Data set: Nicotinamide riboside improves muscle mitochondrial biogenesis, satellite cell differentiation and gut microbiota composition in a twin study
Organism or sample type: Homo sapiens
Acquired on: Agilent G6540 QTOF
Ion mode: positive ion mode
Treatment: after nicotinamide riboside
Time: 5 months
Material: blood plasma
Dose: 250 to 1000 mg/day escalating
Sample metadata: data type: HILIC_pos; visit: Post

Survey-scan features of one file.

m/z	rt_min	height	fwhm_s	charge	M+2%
203.065	1.24	8.8e2	7	-	-
532.440	1.24	7.2e2	12	-	-
185.080	1.24	7.0e2	5	-	-
365.343	1.24	6.4e2	23	-	-
721.578	1.24	5.8e2	3	-	-
372.274	1.24	5.8e2	3	-	-
565.567	1.24	4.4e2	18	-	-
366.372	1.24	4.3e2	6	-	-
422.353	1.24	4.1e2	4	-	-
504.344	1.25	1.3e3	4	-	-
591.449	1.25	1.2e3	4	-	-
428.338	1.25	8.2e2	13	-	-
621.270	1.25	6.2e2	4	-	-
585.373	1.25	6.0e2	7	-	-
576.403	1.25	5.6e2	2	-	-
515.410	1.25	5.1e2	12	-	-
137.115	1.25	4.3e2	8	-	-
89.060	1.25	4.2e2	12	-	-
90.935	1.25	4.2e2	4	-	-
136.060	1.25	4.1e2	3	-	-
999.676	1.26	1.7e3	3	1	-
502.329	1.26	1.5e3	5	1	-
578.417	1.26	1.3e3	4	1	-
598.387	1.26	1.1e3	4	1	-
719.569	1.26	9.5e2	7	1	-
601.471	1.26	7.4e2	10	-	-
199.129	1.26	7.3e2	21	-	-
340.352	1.26	5.7e2	6	-	-
428.386	1.26	4.6e2	7	-	-
462.320	1.26	3.9e2	8	-	-
289.294	1.26	3.8e2	10	-	-
1029.686	1.27	1.3e3	2	1	-
717.555	1.27	1.2e3	6	1	-
619.257	1.27	1.1e3	4	-	-
591.319	1.27	9.4e2	6	-	-
609.227	1.27	8.8e2	4	1	-
105.954	1.28	1.6e3	14	-	-
566.453	1.28	1.4e3	4	-	-
152.071	1.28	9.6e2	3	-	-
385.353	1.28	6.6e2	6	-	-
557.446	1.28	5.7e2	17	-	-
598.314	1.28	5.7e2	4	-	-
1277.900	1.28	5.6e2	4	-	-
1279.915	1.28	5.0e2	6	-	-
257.225	1.28	5.0e2	6	-	-
150.128	1.28	4.9e2	6	-	-
440.385	1.28	4.9e2	4	-	-
223.217	1.28	4.0e2	11	-	-
454.372	1.28	3.8e2	13	-	-
466.323	1.29	1.8e3	3	1	-
1037.653	1.29	1.5e3	4	1	-
1005.684	1.29	1.3e3	2	-	-
975.678	1.29	1.1e3	2	1	-
509.343	1.29	8.8e2	4	-	-
590.452	1.29	6.6e2	4	-	-
347.317	1.29	6.5e2	7	-	-
1253.897	1.29	6.4e2	4	1	-
156.113	1.29	5.7e2	16	-	-
271.163	1.29	3.8e2	3	-	-
128.082	1.30	1.5e3	2	-	-
595.256	1.30	1.3e3	3	-	-
574.317	1.30	7.5e2	3	-	-
300.204	1.30	5.2e2	21	-	-
312.162	1.30	4.6e2	6	-	-
1044.586	1.30	4.4e2	2	-	-
585.228	1.31	1.0e3	3	-	-
629.502	1.31	4.0e2	13	-	-
167.093	1.32	1.1e3	2	-	-
590.321	1.32	7.2e2	3	-	-
590.381	1.32	7.0e2	2	-	-
1062.655	1.32	6.9e2	3	-	-
142.097	1.32	5.3e2	9	-	-
422.348	1.32	4.0e2	9	-	-
1113.687	1.33	1.9e3	2	-	-
1111.672	1.33	1.4e3	2	1	-
582.295	1.33	1.2e3	2	-	-
691.535	1.33	8.4e2	2	-	-
1115.701	1.33	6.2e2	2	-	-
122.053	1.33	3.8e2	5	-	-
396.359	1.33	3.8e2	15	-	-
181.171	1.33	3.8e2	8	-	-
292.159	1.35	2.1e3	2	-	-
562.327	1.35	1.8e3	4	1	-
136.048	1.35	1.2e3	4	-	-
571.461	1.35	9.7e2	43	-	-
776.512	1.35	7.0e2	6	-	-
623.287	1.35	6.8e2	5	-	-
316.323	1.35	6.2e2	15	-	-
72.044	1.36	7.7e2	3	-	-
231.145	1.36	3.8e2	2	-	-
506.360	1.37	2.3e3	4	1	-
172.119	1.37	2.2e3	4	-	-
249.108	1.37	1.2e3	2	-	-
152.022	1.37	8.2e2	4	-	-
1083.671	1.37	6.7e2	2	1	-
86.096	1.38	1.5e3	2	-	-
1589.051	1.38	1.2e3	4	1	95
534.358	1.38	1.1e3	4	-	-
1098.626	1.38	5.9e2	3	-	-
1081.654	1.38	5.4e2	2	1	-
672.286	1.38	5.0e2	4	-	-
175.988	1.38	4.8e2	5	-	-
659.512	1.38	3.8e2	5	-	-
290.049	1.39	1.4e3	5	-	-
302.197	1.39	1.1e3	4	-	-
1587.031	1.39	8.9e2	3	1	-
339.289	1.39	4.6e2	3	-	-
234.224	1.39	3.8e2	4	-	-
396.162	1.40	1.5e3	4	-	-
330.228	1.40	1.0e3	4	-	-
219.014	1.40	7.5e2	4	-	-
151.061	1.40	6.1e2	3	-	-
1070.156	1.40	5.9e2	3	-	-
585.271	1.41	1.6e3	4	1	-
1053.688	1.41	7.2e2	3	-	-
532.336	1.41	6.0e2	3	-	-
244.190	1.41	4.6e2	4	-	-
524.203	1.41	3.8e2	4	-	-
578.390	1.42	1.2e3	4	-	-
1104.601	1.42	1.1e3	2	1	57
337.275	1.42	9.9e2	4	-	-
756.554	1.42	5.3e2	4	-	-
513.413	1.42	4.9e2	5	-	-
1092.588	1.42	4.7e2	4	-	-
237.230	1.42	4.3e2	6	-	-
964.643	1.43	8.7e2	3	-	-
619.255	1.43	8.5e2	3	-	-
1277.901	1.43	6.4e2	4	1	71
262.254	1.43	4.8e2	7	-	-
257.112	1.44	7.9e2	3	-	-
1054.631	1.44	7.5e2	3	2	-
1556.987	1.44	6.4e2	2	-	-
1081.612	1.44	6.2e2	2	-	-
782.462	1.44	4.6e2	5	-	-
166.063	1.45	2.3e3	6	-	-
255.145	1.45	1.4e3	6	-	-
104.107	1.45	9.9e2	7	-	-
1532.986	1.45	6.7e2	4	1	-
1068.584	1.45	4.2e2	5	1	-
313.273	1.46	1.8e3	4	-	-
599.441	1.46	7.7e2	3	-	-
1278.802	1.46	4.3e2	2	-	-
554.395	1.47	2.1e3	4	1	-
1508.988	1.47	1.8e3	4	1	-
1019.134	1.47	1.4e3	4	1	-
1030.125	1.47	1.1e3	3	1	-
1254.907	1.47	7.7e2	4	1	-
1253.901	1.47	5.9e2	6	-	-
1044.586	1.48	1.3e3	4	-	-
186.123	1.48	1.3e3	4	-	-
506.322	1.48	1.3e3	3	-	-
770.966	1.48	1.1e3	2	2	-
1484.991	1.48	1.0e3	3	1	-
283.238	1.48	4.2e2	5	-	-
595.256	1.49	1.3e3	4	1	-
200.139	1.49	7.0e2	6	-	-
540.306	1.49	5.1e2	7	-	-
316.319	1.49	4.8e2	3	-	-
1011.639	1.50	1.7e3	4	1	-
532.281	1.50	1.2e3	3	-	-
208.133	1.50	1.1e3	4	-	-
506.352	1.50	1.1e3	4	1	-
574.317	1.50	8.8e2	6	-	-
999.646	1.50	7.6e2	4	-	-
193.142	1.50	5.9e2	20	-	-
213.196	1.50	5.2e2	7	-	-
504.309	1.51	1.4e3	4	1	-
158.103	1.51	6.4e2	6	-	-
347.312	1.51	4.9e2	7	-	-
601.474	1.51	4.6e2	5	-	-
160.097	1.51	3.8e2	3	-	-
132.102	1.52	2.0e3	7	-	-
640.318	1.52	1.4e3	4	1	-
226.178	1.52	8.2e2	7	-	-
807.572	1.52	5.5e2	9	-	-
116.070	1.52	5.4e2	13	-	-
243.134	1.53	6.9e2	3	-	-
399.162	1.53	6.5e2	2	-	-
630.185	1.53	6.4e2	2	1	88
834.591	1.53	4.2e2	3	-	-
480.309	1.54	1.8e3	4	-	-
181.083	1.54	1.3e3	4	-	-
186.125	1.54	7.7e2	4	-	-
199.130	1.54	7.0e2	4	-	-
365.344	1.54	5.9e2	10	-	-
505.343	1.54	5.9e2	2	-	-
515.412	1.54	5.7e2	7	-	-
222.115	1.54	4.5e2	4	-	-
239.146	1.54	4.3e2	7	-	-
1206.433	1.54	4.0e2	3	-	-
211.143	1.54	3.9e2	5	-	-
154.062	1.55	2.1e3	3	-	-
159.028	1.55	1.4e3	3	-	-
312.325	1.55	8.7e2	9	-	-
195.149	1.55	6.0e2	5	-	-
711.099	1.55	5.5e2	4	-	-
312.155	1.55	5.4e2	4	-	-
283.176	1.55	4.9e2	3	-	-
538.538	1.55	4.9e2	8	-	-
148.112	1.55	4.8e2	12	-	-
339.345	1.56	1.7e3	8	-	-
59.060	1.56	6.2e2	9	-	-
111.056	1.56	5.8e2	4	-	-
257.222	1.56	5.6e2	15	-	-
532.438	1.56	5.1e2	8	-	-
541.450	1.56	5.1e2	11	-	-
659.513	1.56	5.0e2	13	-	-
450.299	1.56	5.0e2	3	-	-
251.184	1.56	4.7e2	20	-	-
146.061	1.56	4.6e2	2	-	-
234.096	1.56	4.3e2	5	-	-
194.118	1.57	1.9e3	16	-	-
935.609	1.57	1.4e3	3	1	-
60.080	1.57	8.2e2	4	-	-
815.006	1.57	4.0e2	3	-	-
506.264	1.58	8.9e2	4	1	-
210.160	1.58	7.4e2	5	-	-
351.329	1.58	6.7e2	4	-	-
237.233	1.58	6.2e2	6	-	-
924.015	1.58	4.1e2	19	-	-
171.149	1.58	4.0e2	10	-	-
408.332	1.58	3.9e2	3	-	-
464.283	1.59	1.7e3	4	1	-
199.126	1.59	8.0e2	5	-	-
168.123	1.59	5.8e2	7	-	-
272.233	1.60	5.1e2	9	-	-
262.253	1.60	3.9e2	9	-	-
227.173	1.61	9.0e2	13	-	-
312.160	1.61	8.0e2	4	-	-
746.556	1.61	3.8e2	6	-	-
585.229	1.62	8.4e2	8	1	38
585.263	1.62	5.1e2	4	-	-
466.293	1.63	1.5e3	4	1	-
540.363	1.63	1.2e3	6	1	-
370.210	1.63	9.7e2	4	-	-
254.115	1.63	5.8e2	4	-	-
364.141	1.63	5.4e2	15	-	-
301.187	1.64	2.0e3	4	1	-
292.154	1.64	1.0e3	3	-	-
454.329	1.64	8.6e2	4	-	-
295.106	1.64	8.0e2	4	-	-
243.136	1.64	6.5e2	16	-	-
270.135	1.64	6.1e2	4	-	-
371.166	1.64	6.1e2	3	-	-
136.050	1.64	5.9e2	11	-	-
289.292	1.64	5.6e2	10	-	-
396.358	1.64	4.6e2	31	-	-
283.176	1.64	4.5e2	6	-	-
282.280	1.65	8.1e2	13	-	-
59.073	1.65	7.5e2	2	-	-
127.074	1.65	5.1e2	7	-	-
422.349	1.65	3.8e2	2	-	-
391.284	1.66	6.9e2	23	-	-
242.222	1.66	5.9e2	42	-	-
344.229	1.66	4.7e2	5	-	-
119.090	1.66	4.1e2	5	-	-
285.299	1.67	8.8e2	10	-	-
538.350	1.67	4.5e2	4	-	-
365.347	1.67	3.8e2	3	-	-
466.328	1.68	1.7e3	4	1	-
157.169	1.68	5.1e2	4	-	-
780.550	1.68	4.1e2	17	-	-
90.935	1.69	6.9e2	13	-	-
131.162	1.69	5.0e2	9	-	-
123.057	1.69	4.4e2	3	-	-
239.150	1.70	6.8e2	7	-	-
777.692	1.70	6.1e2	4	-	-
156.113	1.70	5.5e2	6	-	-
153.139	1.70	3.8e2	12	-	-
464.313	1.71	1.0e3	4	-	-
440.384	1.71	5.9e2	7	-	-
111.055	1.71	5.0e2	13	-	-
280.239	1.71	4.2e2	40	-	-
440.278	1.72	1.3e3	4	-	-
245.150	1.72	1.1e3	4	-	-
336.316	1.72	9.5e2	26	-	-
346.223	1.72	6.0e2	4	-	-
154.072	1.72	5.6e2	4	-	-
267.132	1.72	5.4e2	4	-	-
144.120	1.72	4.8e2	4	-	-
213.138	1.72	3.9e2	4	-	-
244.191	1.73	1.2e3	29	-	-
548.274	1.73	8.4e2	4	-	-
528.307	1.73	7.7e2	6	-	-
132.065	1.73	6.9e2	2	-	-
302.197	1.74	1.1e3	10	-	-
199.130	1.74	7.8e2	24	-	-
538.538	1.74	5.6e2	33	-	-
262.253	1.74	5.6e2	11	-	-
688.521	1.74	4.7e2	53	-	-
545.346	1.74	4.1e2	9	-	-
524.274	1.75	1.4e3	4	-	-
364.308	1.75	6.2e2	13	-	-
195.185	1.75	4.5e2	14	-	-
534.313	1.76	7.9e2	5	-	-
210.160	1.76	6.7e2	20	-	-
141.102	1.76	5.3e2	10	-	-
171.148	1.76	5.2e2	10	-	-
221.093	1.76	4.8e2	4	-	-
365.342	1.76	4.3e2	3	-	-
124.038	1.76	4.2e2	4	-	-
166.072	1.77	1.6e3	3	-	-
227.175	1.77	1.3e3	14	-	-
664.457	1.77	1.2e3	106	1	-
347.315	1.77	6.7e2	15	-	-
359.127	1.77	5.1e2	7	-	-
201.159	1.77	4.5e2	5	-	-
369.349	1.77	4.4e2	4	-	-
454.373	1.77	4.3e2	13	-	-
288.228	1.77	4.2e2	7	-	-
213.197	1.77	4.1e2	4	-	-
504.306	1.78	1.1e3	5	1	-
243.206	1.78	7.2e2	12	-	-
316.322	1.78	7.0e2	18	-	-
358.093	1.78	5.9e2	13	-	-
540.242	1.78	4.2e2	4	-	-
470.395	1.78	4.0e2	5	-	-
425.364	1.79	7.7e2	9	1	-
195.149	1.79	6.0e2	8	-	-
428.382	1.79	6.0e2	9	-	-
325.201	1.79	5.4e2	16	-	-
208.135	1.79	4.7e2	5	-	-
349.297	1.79	4.0e2	5	-	-
300.200	1.80	5.3e2	11	-	-
214.181	1.80	3.9e2	11	-	-
203.064	1.81	6.9e2	9	-	-
168.123	1.81	6.5e2	32	-	-
226.182	1.82	7.3e2	11	-	-
257.223	1.82	6.9e2	10	-	-
372.274	1.82	5.4e2	24	-	-
178.159	1.82	4.3e2	5	-	-
156.116	1.82	4.0e2	5	-	-
378.326	1.83	6.9e2	23	-	-
199.127	1.83	4.9e2	7	-	-
277.199	1.83	4.1e2	6	-	-
279.169	1.84	9.3e2	4	-	-
116.107	1.84	8.0e2	7	-	-
601.469	1.84	5.6e2	12	-	-
115.069	1.84	5.0e2	10	-	-
145.076	1.84	4.6e2	12	-	-
126.108	1.84	4.0e2	6	-	-
132.102	1.85	1.8e3	4	-	-
226.083	1.85	1.7e3	4	-	-
409.371	1.85	8.3e2	74	-	-
180.089	1.85	5.3e2	3	-	-
659.512	1.85	4.7e2	35	-	-
272.230	1.85	4.6e2	12	-	-
334.138	1.85	4.5e2	7	-	-
672.524	1.85	4.1e2	29	-	-
537.536	1.86	1.2e3	98	-	-
195.147	1.86	5.4e2	9	-	-
226.159	1.87	1.3e3	60	-	-
260.071	1.88	1.3e3	4	-	-
516.247	1.88	7.8e2	3	-	-
266.115	1.88	6.9e2	7	-	-
385.349	1.88	6.0e2	26	-	-
337.275	1.88	5.6e2	4	-	-
356.191	1.88	4.6e2	4	-	-
150.128	1.88	4.5e2	7	-	-
287.172	1.90	1.7e3	4	-	-
538.349	1.90	9.1e2	11	-	-
181.072	1.91	1.3e3	5	-	-
562.347	1.91	7.5e2	8	-	-
281.091	1.91	6.8e2	5	-	-
237.232	1.91	5.7e2	29	-	-
170.127	1.91	4.5e2	7	-	-
214.183	1.91	4.5e2	7	-	-
157.072	1.91	4.3e2	2	-	-
472.374	1.91	4.1e2	15	-	-
337.142	1.92	1.1e3	15	-	-
139.050	1.92	7.1e2	2	-	-
428.386	1.92	5.1e2	10	-	-
276.196	1.93	1.4e3	11	-	-
476.277	1.93	1.4e3	4	-	-
384.347	1.93	1.4e3	24	-	-
143.154	1.93	1.1e3	4	-	-
100.050	1.93	7.7e2	5	-	-
156.114	1.93	4.7e2	14	-	-
532.438	1.93	4.4e2	18	-	-
313.272	1.93	4.2e2	6	-	-
107.070	1.93	3.9e2	16	-	-
626.302	1.94	2.2e3	4	1	-
266.222	1.94	7.1e2	15	-	-
536.334	1.94	6.0e2	6	1	-
229.198	1.94	5.9e2	20	-	-
680.341	1.94	4.2e2	2	-	-
530.322	1.95	8.0e2	3	-	-
510.351	1.95	4.5e2	10	-	-
155.117	1.95	4.0e2	14	-	-
112.039	1.96	1.3e3	3	-	-
175.079	1.96	1.2e3	3	-	-
227.171	1.96	1.1e3	7	-	-
310.164	1.96	6.5e2	4	-	-
109.076	1.96	6.4e2	4	-	-
359.126	1.96	6.4e2	12	-	-
539.354	1.96	5.0e2	10	-	-
119.089	1.96	4.5e2	13	-	-
313.155	1.97	1.4e3	4	-	-
439.194	1.97	1.0e3	4	-	-
145.985	1.97	8.8e2	10	-	-
